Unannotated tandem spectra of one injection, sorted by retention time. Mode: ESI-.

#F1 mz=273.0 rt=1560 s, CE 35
M/Z	Relative
181.0	1.7
227.1	100.0
228.1	1.0
229.0	5.8
237.1	1.5
255.1	3.5
258.0	4.6

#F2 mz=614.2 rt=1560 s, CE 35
M/Z	Relative
454.1	15.2
505.9	19.1
514.1	37.5
524.1	6.3
552.7	14.8
555.2	63.6
568.1	17.0
568.9	40.8
570.7	47.9
574.0	9.5
586.8	16.1
589.0	11.4
591.1	28.4
595.0	62.2
596.1	100.0
597.0	26.4
605.5	24.5

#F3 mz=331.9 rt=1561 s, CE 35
M/Z	Relative
239.9	12.8
270.9	4.5
285.9	100.0
288.1	1.2
295.5	2.0
303.8	2.3

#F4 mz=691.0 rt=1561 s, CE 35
M/Z	Relative
495.7	32.5
628.5	90.4
650.7	23.8
654.7	12.9
657.8	100.0
659.3	11.8
669.1	47.7
672.7	24.9
682.1	69.5

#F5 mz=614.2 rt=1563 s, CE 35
M/Z	Relative
294.0	12.0
392.3	38.1
487.7	22.7
546.2	14.1
549.7	69.8
567.9	100.0
568.8	77.0
574.7	18.2
579.8	6.8
585.0	15.6
587.9	6.2
590.7	45.3
594.9	40.4
596.6	9.4
605.0	14.4
606.4	37.9

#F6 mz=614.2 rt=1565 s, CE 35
M/Z	Relative
304.2	42.6
356.6	21.3
498.9	94.9
523.8	18.0
544.5	46.7
554.9	25.4
567.6	76.7
574.4	26.5
590.6	37.1
591.4	81.1
595.7	100.0

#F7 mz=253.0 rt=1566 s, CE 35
M/Z	Relative
207.0	100.0
209.2	1.5

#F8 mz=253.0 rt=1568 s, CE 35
M/Z	Relative
163.0	1.0
207.0	100.0
209.0	2.8

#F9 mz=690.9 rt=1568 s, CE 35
M/Z	Relative
545.1	93.3
582.9	35.7
622.9	100.0
626.8	51.0

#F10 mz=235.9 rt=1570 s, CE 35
M/Z	Relative
102.3	1.4
145.9	79.3
147.8	13.9
191.8	100.0
193.0	3.2
221.0	81.5

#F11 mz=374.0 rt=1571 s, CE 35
M/Z	Relative
229.0	6.6
236.2	4.5
238.0	7.5
267.2	1.2
272.1	1.7
279.1	4.7
281.9	100.0
311.7	14.7
328.1	87.1
329.0	1.6
329.8	8.3
330.8	12.7
338.1	1.0
341.5	5.4
343.1	4.2
356.0	34.8
357.0	3.3
359.1	11.6
360.0	2.3

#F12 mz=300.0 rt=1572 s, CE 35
M/Z	Relative
129.4	2.2
200.6	1.0
224.9	1.1
236.9	3.2
253.9	100.0
254.5	2.5
255.9	3.8
281.2	2.0
282.0	5.6
282.9	2.0
284.5	2.1

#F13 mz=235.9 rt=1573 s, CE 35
M/Z	Relative
145.9	76.2
148.0	19.1
164.9	1.5
191.9	100.0
208.0	4.0
220.9	76.4
221.8	3.8

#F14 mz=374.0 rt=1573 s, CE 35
M/Z	Relative
257.1	1.3
282.0	61.7
294.5	2.3
299.8	2.0
306.1	5.3
312.0	1.8
316.2	1.2
328.0	100.0
329.9	3.8
348.1	4.2
351.0	4.6
351.9	7.1
356.0	12.5
359.1	1.8
374.1	2.2

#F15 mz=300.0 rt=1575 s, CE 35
M/Z	Relative
207.2	2.7
208.1	1.9
232.0	5.8
253.1	13.0
254.1	100.0
255.8	3.1
264.1	5.3
267.2	1.2
280.2	1.7
282.0	14.2
285.3	2.3

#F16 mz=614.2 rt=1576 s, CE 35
M/Z	Relative
468.1	4.9
523.9	8.3
534.5	14.2
543.0	10.2
566.5	21.3
567.8	100.0
568.9	10.5
570.8	9.3
573.5	8.4
591.6	40.7
595.9	7.9
596.9	29.7

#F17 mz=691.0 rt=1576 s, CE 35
M/Z	Relative
511.8	10.4
628.4	45.0
644.4	100.0
645.1	38.0
650.4	20.8
661.2	22.0
672.6	99.9
684.6	17.3

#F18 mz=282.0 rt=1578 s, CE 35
M/Z	Relative
235.9	100.0
237.9	4.8
245.9	2.7
263.9	1.2

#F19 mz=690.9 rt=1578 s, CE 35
M/Z	Relative
600.7	100.0
622.6	6.9
644.7	69.3
654.9	23.6
667.7	37.2
672.9	96.5
683.0	28.8

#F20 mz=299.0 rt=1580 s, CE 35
M/Z	Relative
207.1	2.0
253.1	100.0
254.7	1.1

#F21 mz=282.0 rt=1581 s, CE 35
M/Z	Relative
235.9	100.0
238.0	4.1
245.8	2.9
264.0	2.2

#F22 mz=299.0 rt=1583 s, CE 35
M/Z	Relative
207.0	2.8
253.1	100.0
255.1	1.4

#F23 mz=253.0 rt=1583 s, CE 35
M/Z	Relative
207.1	100.0
209.1	2.1
234.9	1.1

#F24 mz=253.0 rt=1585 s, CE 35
M/Z	Relative
207.0	100.0
209.0	2.0
235.1	1.6

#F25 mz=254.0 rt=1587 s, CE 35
M/Z	Relative
151.9	2.4
207.0	36.4
208.0	100.0
210.0	3.4
215.9	1.4
218.0	3.4
236.0	53.5
237.5	3.7
254.1	2.4

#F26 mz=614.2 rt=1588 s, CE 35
M/Z	Relative
308.9	18.1
527.0	9.0
551.8	20.3
558.8	47.7
567.6	100.0
571.6	92.9
572.9	11.9
585.8	25.9
596.8	30.1
599.2	64.6

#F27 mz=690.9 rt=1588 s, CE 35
M/Z	Relative
341.4	26.4
611.2	75.5
644.7	61.1
652.8	33.6
654.4	87.6
659.7	72.6
670.7	100.0
683.9	39.0
690.7	10.2

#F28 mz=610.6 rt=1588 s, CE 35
M/Z	Relative
213.9	39.0
460.1	30.2
524.9	20.6
532.2	56.3
546.0	18.0
567.2	38.8
568.0	78.5
569.2	44.2
581.7	62.1
588.3	11.3
589.1	100.0

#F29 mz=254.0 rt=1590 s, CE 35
M/Z	Relative
207.0	25.9
208.0	100.0
209.2	4.7
210.1	4.0
211.2	4.0
215.8	7.0
217.9	15.8
224.0	3.0
235.9	58.8
237.7	1.1

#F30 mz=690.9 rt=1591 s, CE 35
M/Z	Relative
371.0	44.6
545.0	52.8
605.0	83.4
629.5	52.7
651.1	29.0
657.2	100.0
671.6	94.4
672.7	97.2
690.9	47.3

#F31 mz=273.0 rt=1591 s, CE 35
M/Z	Relative
181.0	1.6
211.2	1.4
227.0	100.0
228.9	2.5
237.2	1.6
255.1	2.0
258.0	4.1

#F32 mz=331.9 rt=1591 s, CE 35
M/Z	Relative
238.0	1.5
240.0	19.8
242.2	2.1
245.4	1.5
255.7	1.4
264.2	1.9
285.9	100.0
287.9	2.9
296.0	4.6
304.5	4.1
314.2	2.8
315.1	1.9
316.7	2.8

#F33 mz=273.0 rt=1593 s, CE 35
M/Z	Relative
180.9	1.6
227.1	100.0
229.1	1.2
229.8	2.0
237.1	1.4
254.9	2.1
258.0	4.4

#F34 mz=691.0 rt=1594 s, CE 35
M/Z	Relative
587.9	37.6
594.1	17.5
623.0	25.9
623.8	24.1
644.1	23.4
645.7	18.8
658.4	17.4
667.8	100.0
672.5	46.2
673.2	22.8

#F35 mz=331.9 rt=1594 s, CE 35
M/Z	Relative
238.0	2.1
240.0	18.9
242.1	1.3
269.2	1.9
270.1	2.2
286.0	100.0
303.8	4.5
314.0	3.2

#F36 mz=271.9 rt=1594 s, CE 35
M/Z	Relative
143.9	3.4
201.2	1.9
221.1	1.7
225.3	5.0
226.0	36.3
228.1	4.0
235.9	43.6
253.9	13.7
254.9	16.7
257.0	100.0
272.3	1.2

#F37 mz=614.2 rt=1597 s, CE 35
M/Z	Relative
329.1	12.1
480.0	29.8
523.9	5.4
527.4	11.6
550.5	6.3
551.7	13.5
568.1	22.9
569.1	10.6
578.7	40.0
585.8	25.9
595.5	21.1
597.0	40.8
603.9	34.1
606.2	100.0

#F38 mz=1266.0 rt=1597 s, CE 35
M/Z	Relative
1106.2	100.0

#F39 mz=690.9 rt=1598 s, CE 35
M/Z	Relative
633.0	7.0
644.6	76.5
647.0	12.9
647.7	4.3
658.6	4.8
662.0	6.0
667.9	20.9
672.8	100.0
682.7	19.7
690.7	9.8

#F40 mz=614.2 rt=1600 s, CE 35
M/Z	Relative
301.0	20.9
458.9	5.1
485.2	6.1
500.4	51.6
517.8	6.0
527.8	5.1
552.9	21.1
567.9	25.7
568.7	30.7
569.5	24.5
570.9	23.8
572.6	34.2
581.6	28.5
585.4	2.8
590.9	39.0
597.1	100.0

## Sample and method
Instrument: LTQ-FT (Thermo Fisher Scientific)
This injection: blank or medium control
Data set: LC-MS analysis of parsley
